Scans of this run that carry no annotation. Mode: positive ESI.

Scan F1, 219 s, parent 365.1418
1) 79.0556:52
2) 86.0973:51
3) 97.0309:59
4) 105.0382:137
5) 107.0496:69
6) 130.0894:53
7) 137.0631:50
8) 149.0637:64
9) 215.0300:69
10) 247.0893:55
11) 273.1029:58
12) 349.2126:57
13) 363.1792:59
14) 365.1417:1000

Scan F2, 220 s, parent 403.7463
1) 89.0619:914
2) 105.0359:486
3) 133.0892:1000
4) 149.0626:965
5) 161.0681:263
6) 163.0790:765
7) 177.1157:598
8) 189.0451:326
9) 207.0567:358
10) 215.0255:386
11) 218.1027:372
12) 221.1447:281
13) 233.0829:618
14) 251.0873:446
15) 277.1031:449
16) 285.0686:391
17) 285.1877:714
18) 381.2021:477

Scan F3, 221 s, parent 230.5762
1) 77.0409:83
2) 95.0506:95
3) 105.0357:1000
4) 106.0388:96
5) 149.0625:527
6) 150.0662:86
7) 160.9941:141
8) 163.0306:56
9) 179.0049:284
10) 197.0155:501
11) 198.0197:52
12) 215.0265:692
13) 216.0298:61

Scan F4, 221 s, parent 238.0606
1) 77.0407:79
2) 95.0508:142
3) 105.0358:1000
4) 106.0392:82
5) 126.9854:35
6) 132.9755:54
7) 148.9907:31
8) 149.0630:344
9) 150.9871:657
10) 151.9891:34
11) 164.9662:44
12) 168.9977:309
13) 177.0032:33
14) 194.9796:53
15) 195.0135:75
16) 212.9885:221
17) 230.9979:62

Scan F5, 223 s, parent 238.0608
1) 77.0403:115
2) 95.0509:143
3) 105.0356:1000
4) 106.0399:63
5) 126.9868:31
6) 132.9754:67
7) 148.9915:37
8) 149.0625:315
9) 150.9872:671
10) 151.9891:65
11) 168.9978:318
12) 170.9973:39
13) 182.9768:33
14) 194.9769:46
15) 195.0135:88
16) 212.9878:181
17) 230.9979:56

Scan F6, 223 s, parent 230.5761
1) 77.0403:83
2) 95.0506:103
3) 105.0357:1000
4) 106.0386:117
5) 149.0624:588
6) 150.0657:85
7) 160.9937:125
8) 163.0307:53
9) 179.0051:339
10) 181.0418:39
11) 197.0156:510
12) 215.0268:702
13) 216.0299:69

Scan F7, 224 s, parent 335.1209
1) 105.0353:1000
2) 106.0387:87
3) 145.0201:92
4) 149.0627:297
5) 150.0656:81
6) 160.9945:101
7) 163.0308:229
8) 179.0052:240
9) 181.0417:149
10) 197.0156:420
11) 207.0578:154
12) 215.0265:666
13) 225.0683:104
14) 230.0747:985
15) 249.0482:70
16) 267.0587:343
17) 285.0692:511
18) 286.0729:60

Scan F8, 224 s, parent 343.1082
1) 105.0356:1000
2) 106.0394:79
3) 149.0629:312
4) 150.9869:62
5) 153.0571:32
6) 163.0783:592
7) 164.0823:68
8) 168.9979:50
9) 177.0059:40
10) 181.0526:232
11) 195.0153:46
12) 212.9901:88
13) 238.0610:48
14) 239.0046:140
15) 265.0181:79
16) 283.0322:425
17) 284.0338:69

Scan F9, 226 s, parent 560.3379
1) 86.0981:113
2) 132.1028:38
3) 173.1311:369
4) 183.1155:40
5) 201.1268:1000
6) 202.1304:98
7) 229.1221:293
8) 230.1305:43
9) 233.0847:48
10) 245.1895:86
11) 298.1455:320
12) 299.1465:72
13) 316.1558:249
14) 317.1595:38
15) 332.2205:46
16) 349.1637:55
17) 351.1842:46
18) 411.2342:71

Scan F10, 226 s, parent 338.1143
1) 105.0356:1000
2) 106.0416:134
3) 149.0613:255
4) 150.0680:105
5) 163.0298:249
6) 169.0793:196
7) 179.0055:290
8) 197.0142:457
9) 215.0258:554
10) 216.0279:135
11) 225.0676:112
12) 230.0752:201
13) 247.0958:122
14) 267.0580:294
15) 268.0593:121
16) 285.0689:371
17) 286.0752:119
18) 338.1155:339

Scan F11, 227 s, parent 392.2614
1) 86.0977:1000
2) 87.1019:35
3) 105.0352:78
4) 120.0824:303
5) 149.0619:71
6) 166.0892:101
7) 199.1845:478
8) 200.1892:64
9) 215.0265:38
10) 227.1759:52
11) 233.0854:39
12) 247.0911:31
13) 279.1759:127
14) 283.0325:42

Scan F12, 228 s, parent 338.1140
1) 95.0504:146
2) 105.0362:1000
3) 149.0613:235
4) 160.9957:161
5) 163.0773:200
6) 197.0138:420
7) 215.0250:682
8) 230.0741:183
9) 231.1040:149
10) 267.0583:191
11) 273.0817:188
12) 281.0503:191
13) 285.0659:253
14) 299.0595:389
15) 317.0775:167
16) 319.1940:159
17) 336.1859:151
18) 338.1148:827

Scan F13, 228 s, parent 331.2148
1) 105.0348:292
2) 106.0388:31
3) 149.0622:1000
4) 150.0657:126
5) 329.1997:34
6) 331.2148:282

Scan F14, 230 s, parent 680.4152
1) 86.0980:60
2) 130.0515:197
3) 131.0818:44
4) 147.0790:491
5) 170.0481:91
6) 230.1187:96
7) 231.0996:73
8) 248.1284:596
9) 249.1330:57
10) 329.1866:45
11) 337.1096:601
12) 338.1141:106
13) 347.1973:61
14) 350.2234:54
15) 365.1429:1000
16) 366.1469:237
17) 367.2121:74
18) 525.3270:45

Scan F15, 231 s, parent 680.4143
1) 86.0966:37
2) 130.0521:70
3) 147.0782:143
4) 185.1692:136
5) 231.1032:32
6) 248.1278:222
7) 311.0876:106
8) 337.1102:525
9) 338.1114:132
10) 347.1980:34
11) 365.1424:1000
12) 366.1450:178
13) 367.1480:42
14) 367.2112:72
15) 368.2216:34

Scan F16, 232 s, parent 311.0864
1) 92.0509:225
2) 108.0461:381
3) 127.0523:44
4) 141.0558:36
5) 154.0640:109
6) 155.0713:80
7) 156.0145:400
8) 156.0796:1000
9) 157.0822:69
10) 173.0613:74
11) 218.0270:74
12) 230.0838:42
13) 245.1077:112
14) 311.0862:171

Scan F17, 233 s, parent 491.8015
1) 89.0617:984
2) 102.0694:338
3) 105.0342:268
4) 133.0880:1000
5) 144.0818:233
6) 149.0635:404
7) 166.0937:209
8) 177.1119:395
9) 179.0039:183
10) 197.1358:174
11) 233.0840:172
12) 277.0971:186
13) 281.0175:547
14) 281.1381:272
15) 283.0343:199
16) 283.1564:218
17) 303.1435:282
18) 475.1784:193

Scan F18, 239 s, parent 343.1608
1) 105.0354:1000
2) 106.0373:83
3) 163.0790:934
4) 164.0813:121

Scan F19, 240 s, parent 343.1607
1) 105.0355:1000
2) 106.0393:106
3) 133.1049:33
4) 163.0786:847
5) 164.0813:115
6) 255.1178:35

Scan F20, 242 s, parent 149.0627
1) 77.0405:190
2) 95.0510:330
3) 105.0368:1000
4) 106.0396:85
5) 149.0624:151

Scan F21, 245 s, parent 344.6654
1) 85.0414:165
2) 105.0356:959
3) 106.0388:67
4) 107.0506:415
5) 110.0732:367
6) 123.0479:70
7) 130.0676:499
8) 136.0535:86
9) 136.0785:141
10) 156.0827:142
11) 163.0789:1000
12) 164.0834:76
13) 183.0963:148
14) 184.0799:409
15) 185.0822:79
16) 223.1617:97
17) 269.1661:317
18) 293.1441:79

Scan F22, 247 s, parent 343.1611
1) 95.0500:55
2) 105.0354:902
3) 106.0393:68
4) 107.0509:77
5) 110.0729:92
6) 130.0674:108
7) 149.0629:61
8) 163.0794:1000
9) 164.0826:68
10) 183.0936:52
11) 184.0774:43
12) 269.1680:41

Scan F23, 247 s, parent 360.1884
1) 105.0355:944
2) 106.0400:84
3) 109.1035:40
4) 149.0631:52
5) 151.1190:32
6) 161.1006:44
7) 163.0796:1000
8) 164.0833:103

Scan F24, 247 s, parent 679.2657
1) 337.1113:504
2) 338.1151:85
3) 365.1429:1000
4) 366.1466:222
5) 367.1466:34

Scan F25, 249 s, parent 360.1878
1) 105.0355:842
2) 106.0390:76
3) 149.0623:55
4) 163.0786:1000
5) 164.0808:101
6) 299.0623:33

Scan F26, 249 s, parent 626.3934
1) 151.0412:32
2) 541.0188:101
3) 559.0294:35
4) 622.0386:46
5) 623.0441:1000
6) 624.0454:267

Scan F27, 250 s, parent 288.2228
1) 85.0299:1000
2) 86.0338:41
3) 105.0354:42
4) 127.1148:54
5) 144.1041:144
6) 229.1474:128
7) 230.1512:35
8) 288.2224:199

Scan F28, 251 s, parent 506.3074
1) 86.0984:684
2) 120.0830:1000
3) 133.0635:422
4) 199.1850:290
5) 233.1714:979
6) 234.1720:209
7) 246.1490:308
8) 261.1652:602
9) 262.1666:135
10) 291.0827:209
11) 295.2100:143
12) 299.1116:224
13) 309.0940:637
14) 310.0992:139
15) 313.2234:484
16) 327.1035:280
17) 331.2325:500
18) 490.1725:221

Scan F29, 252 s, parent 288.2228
1) 85.0306:1000
2) 86.0329:33
3) 105.0373:49
4) 109.1027:38
5) 127.1158:58
6) 129.0779:43
7) 144.1055:120
8) 149.0642:39
9) 229.1458:38
10) 288.2238:144

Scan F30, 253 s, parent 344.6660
1) 85.0417:89
2) 95.0536:55
3) 105.0355:1000
4) 106.0387:67
5) 107.0513:145
6) 110.0723:279
7) 130.0686:261
8) 145.0677:85
9) 156.0817:77
10) 162.0703:42
11) 163.0794:728
12) 164.0831:105
13) 181.0507:60
14) 183.0992:57
15) 184.0794:194
16) 223.1588:50
17) 247.0928:44
18) 269.1649:123

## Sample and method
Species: Homo sapiens
Mass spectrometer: maXis
Preparation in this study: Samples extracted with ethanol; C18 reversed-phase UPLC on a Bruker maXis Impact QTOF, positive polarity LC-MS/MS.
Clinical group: healthy late preterm infant
Method: C18 RP-UPLC maXis Impact positive mode
Material: feces
